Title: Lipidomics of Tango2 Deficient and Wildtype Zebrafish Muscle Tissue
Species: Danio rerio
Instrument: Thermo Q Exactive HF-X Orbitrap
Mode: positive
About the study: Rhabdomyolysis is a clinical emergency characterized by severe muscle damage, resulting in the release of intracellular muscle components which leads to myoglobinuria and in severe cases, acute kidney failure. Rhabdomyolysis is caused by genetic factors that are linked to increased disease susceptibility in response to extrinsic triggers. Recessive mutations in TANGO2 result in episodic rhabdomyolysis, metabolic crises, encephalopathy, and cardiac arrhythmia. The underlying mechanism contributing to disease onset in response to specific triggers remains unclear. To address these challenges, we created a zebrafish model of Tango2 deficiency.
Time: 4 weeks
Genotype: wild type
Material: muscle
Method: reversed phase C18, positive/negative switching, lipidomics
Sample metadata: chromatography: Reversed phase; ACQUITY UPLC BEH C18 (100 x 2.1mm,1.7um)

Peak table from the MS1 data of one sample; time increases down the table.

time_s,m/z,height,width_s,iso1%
766,844.7232,9.5e6,7,-
766,1489.2556,4.5e6,7,95
766,385.2738,3.8e6,7,-
766,283.2825,2.8e6,12,-
766,908.7324,2.5e6,9,-
766,383.3309,2.5e6,41,-
767,622.6136,4.3e7,7,48
767,628.6220,3.9e7,5,48
767,586.5924,3.6e7,7,50
767,644.5955,3.2e7,5,-
767,802.6331,1.4e7,7,45
767,661.6129,1.2e7,7,50
767,1473.2821,6.4e6,5,106
767,225.0430,4.9e6,5,-
767,905.6635,3.6e6,11,-
767,591.4987,3.1e6,11,-
767,627.6218,2.9e6,8,-
767,781.6337,2.3e6,9,-
767,383.3158,2.2e6,8,-
769,798.6599,1.7e7,20,64
769,760.6433,7.4e6,20,49
769,682.6516,4.9e6,18,-
769,355.0698,2.8e6,12,-
769,619.5658,2.4e6,16,-
769,682.5985,2.2e6,20,-
770,879.7412,1.2e7,13,-
770,218.8388,5.7e6,15,-
771,877.6900,3.6e7,5,55
771,812.7011,2.8e7,7,60
771,853.6714,2.1e7,7,61
771,980.2776,1.9e7,7,93
771,633.6380,1.8e7,8,22
771,974.7571,1.6e7,9,59
771,819.7123,1.0e7,11,-
771,972.8009,9.7e6,7,60
771,614.6233,8.1e6,7,-
771,611.4676,7.9e6,8,45
771,970.7869,7.2e6,7,83
771,815.6188,6.5e6,14,44
771,1000.7732,6.2e6,7,62
771,801.6008,4.9e6,5,-
771,259.2057,4.2e6,8,-
771,609.4517,3.3e6,5,-
771,867.7450,3.2e6,12,-
773,944.7341,5.0e7,8,66
773,832.6789,5.0e7,7,57
773,900.7079,2.6e7,16,65
773,930.7519,2.4e7,8,68
773,572.4758,2.4e7,9,-
773,819.6513,2.3e7,16,-
773,929.7353,2.0e7,7,-
773,910.7276,7.3e6,11,72
773,972.7423,6.5e6,7,70
773,958.7875,5.6e6,7,66
773,683.6080,4.6e6,56,-
773,279.0934,4.4e6,125,-
773,1500.4120,3.9e6,172,96
773,241.1950,3.7e6,5,-
773,1206.3345,3.2e6,120,-
773,962.7806,2.8e6,18,-
774,675.5926,2.8e7,7,49
774,853.7217,1.6e7,7,58
774,943.6809,1.6e7,7,72
774,959.6531,1.0e7,7,52
774,643.4719,7.4e6,8,43
774,362.3265,6.9e6,112,-
774,874.7383,6.2e6,9,58
774,702.6230,6.0e6,117,-
774,407.3156,5.9e6,5,-
774,663.6463,5.6e6,18,-
774,1278.3549,4.1e6,149,75
774,985.8827,3.6e6,60,-
774,942.7370,3.3e6,7,-
774,369.4286,3.0e6,31,-
774,1350.3739,2.9e6,122,-
774,1133.3144,2.2e6,51,-
774,915.7767,2.2e6,12,-
774,994.7530,2.2e6,5,-
775,565.4254,4.2e7,12,39
775,988.7383,3.2e7,7,83
775,650.6447,2.7e7,9,44
775,855.7327,2.0e7,13,65
775,642.6167,1.5e7,7,48
775,694.6715,1.1e7,18,64
775,278.2842,7.5e6,11,-
775,850.7472,7.5e6,5,-
775,713.6840,6.7e6,13,-
775,880.7447,6.6e6,23,-
775,1441.9181,5.4e6,22,87
775,1220.3663,4.0e6,5,-
775,900.7598,3.5e6,8,-
777,581.4567,3.7e7,8,44
777,817.7159,3.6e7,7,-
777,883.6217,2.5e7,8,66
777,591.4411,1.7e7,12,40
777,866.7020,5.7e6,19,-
777,861.7417,4.9e6,16,-
777,537.3940,3.9e6,7,-
777,1050.7906,3.0e6,7,-
777,1573.4308,2.9e6,103,-
777,995.9110,2.4e6,5,-
777,1458.9457,2.2e6,14,-
777,1724.4694,2.2e6,19,-
778,269.2264,4.9e7,7,22
778,621.4874,4.3e7,8,44
778,668.6553,3.2e7,11,45
778,624.6294,2.3e7,7,49
778,881.6634,2.0e7,12,61
778,517.4255,2.0e7,11,39
778,606.6185,1.4e7,7,41
778,897.6395,7.7e6,11,55
778,676.6606,6.2e6,9,44
778,932.7291,4.7e6,11,59
778,1650.4480,2.6e6,31,-
779,644.6344,3.9e7,12,50
779,901.6911,2.3e7,5,-
779,662.6446,1.0e7,15,-
779,926.7243,9.5e6,12,67
779,698.6652,6.8e6,8,57
779,635.5966,4.0e6,5,-
779,680.6554,3.3e6,10,-
779,338.3418,3.1e6,116,-
781,559.4725,3.6e7,7,41
781,970.7493,2.4e7,8,68
781,829.6335,1.7e7,8,54
781,712.6813,1.4e7,12,-
781,807.6497,1.3e7,9,64
781,529.4253,9.8e6,11,38
781,845.6070,6.5e6,9,-
781,835.7229,5.1e6,15,-
781,809.7064,4.7e6,10,-
781,881.7556,4.6e6,27,62
781,834.7188,3.9e6,9,-
781,860.7333,3.8e6,10,-
781,836.5459,3.7e6,32,-
781,1263.1875,3.3e6,19,-
782,786.6624,2.5e7,12,64
782,242.2843,1.2e7,146,-
782,956.7690,1.2e7,8,50
782,955.7514,8.6e6,10,-
782,584.4755,7.3e6,10,-
782,368.4253,7.1e6,120,-
782,652.6569,5.5e6,11,-
782,906.7180,5.3e6,8,51
782,1426.3927,4.9e6,183,-
782,1264.1907,4.2e6,19,-
782,748.6464,3.9e6,10,-
782,1797.4862,3.6e6,101,-
782,998.8167,3.5e6,5,-
782,1498.4124,3.3e6,74,-
782,1575.4297,3.2e6,96,-
782,869.7172,3.0e6,7,-
782,908.7313,2.7e6,9,-
784,480.1547,2.1e7,149,-
784,855.6479,1.9e7,14,60
784,795.6508,1.9e7,11,50
784,833.6672,1.9e7,14,-
784,817.6307,1.7e7,11,52
784,636.6291,1.5e7,7,48
784,600.6082,1.4e7,7,47
784,642.6383,1.2e7,7,-
784,555.4411,1.1e7,16,39
784,969.6959,1.0e7,7,-
784,947.7107,8.5e6,7,-
784,871.6223,7.4e6,8,-
784,658.6114,6.1e6,7,-
784,833.6075,5.5e6,8,-
784,895.7338,4.8e6,12,-
784,1351.3755,3.6e6,125,-
784,549.4880,3.6e6,32,-
784,1723.4684,3.4e6,121,-
784,1502.4101,3.2e6,98,-
784,952.7404,3.1e6,7,-
784,934.7457,2.9e6,12,-
784,868.7038,2.5e6,8,-
784,588.6078,2.4e6,8,-
784,949.7889,2.3e6,6,-
785,1014.7554,4.2e7,7,73
785,563.4097,1.1e7,5,-
785,633.5824,8.9e6,8,40
785,634.6496,8.0e6,8,51
785,1076.8041,6.9e6,7,76
785,936.7667,6.2e6,35,64
785,648.6275,5.4e6,8,-
785,395.3521,4.7e6,7,-
785,669.4876,4.3e6,7,-
785,907.6780,4.0e6,26,-
785,659.5978,3.7e6,11,-
785,607.4724,3.7e6,16,-
785,502.3106,2.7e6,92,-
786,568.4447,2.9e7,14,-
786,853.6953,1.3e7,8,52
786,808.7029,1.0e7,12,-
786,607.5656,9.4e6,10,50
786,668.6174,8.2e6,15,-
786,684.6147,6.7e6,8,-
786,617.4570,6.6e6,12,34
786,334.1274,5.4e6,150,-
786,341.3051,4.0e6,14,-
786,467.4097,3.5e6,8,-
